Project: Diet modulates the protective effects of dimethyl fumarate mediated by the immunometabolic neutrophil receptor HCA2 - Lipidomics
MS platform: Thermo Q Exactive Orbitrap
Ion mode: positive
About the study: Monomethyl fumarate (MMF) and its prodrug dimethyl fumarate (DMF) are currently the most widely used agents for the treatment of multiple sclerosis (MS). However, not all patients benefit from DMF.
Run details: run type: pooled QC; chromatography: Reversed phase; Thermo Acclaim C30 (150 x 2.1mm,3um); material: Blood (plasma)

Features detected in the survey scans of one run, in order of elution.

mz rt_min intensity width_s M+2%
708.537 8.10 5.5e5 9 -
947.482 8.10 5.2e5 10 -
946.556 8.10 5.0e5 16 -
1076.502 8.10 4.3e5 22 -
538.518 8.10 3.8e5 10 -
1016.477 8.10 1.9e5 16 -
718.582 8.15 5.6e5 10 -
691.545 8.15 2.1e5 13 -
781.640 8.15 1.9e5 10 -
1476.856 8.19 1.9e6 13 50
1498.838 8.19 1.3e6 13 34
882.599 8.19 1.1e6 19 25
1493.884 8.19 1.1e6 10 37
829.678 8.19 2.7e5 13 -
881.578 8.19 2.4e5 16 -
601.518 8.22 5.7e6 16 9
623.503 8.22 5.0e6 13 -
839.553 8.22 2.3e6 13 19
816.550 8.22 2.2e6 16 -
883.531 8.22 1.6e6 16 -
905.513 8.22 1.1e6 10 -
822.525 8.22 7.7e5 23 -
861.547 8.22 7.5e5 13 -
866.490 8.22 6.0e5 10 -
791.604 8.22 4.9e5 13 -
607.390 8.22 4.7e5 10 -
892.626 8.22 3.8e5 26 -
973.502 8.22 3.3e5 10 -
1041.486 8.22 3.0e5 10 -
810.525 8.22 2.3e5 10 -
1648.050 8.22 2.2e5 10 -
740.559 8.26 4.7e6 18 12
762.540 8.26 7.9e5 13 -
714.542 8.26 6.6e5 13 -
870.615 8.26 3.3e5 13 -
766.535 8.31 8.2e6 12 -
846.522 8.31 4.7e6 12 15
816.589 8.31 2.3e6 12 -
740.522 8.31 1.9e6 14 -
834.525 8.31 1.6e6 9 -
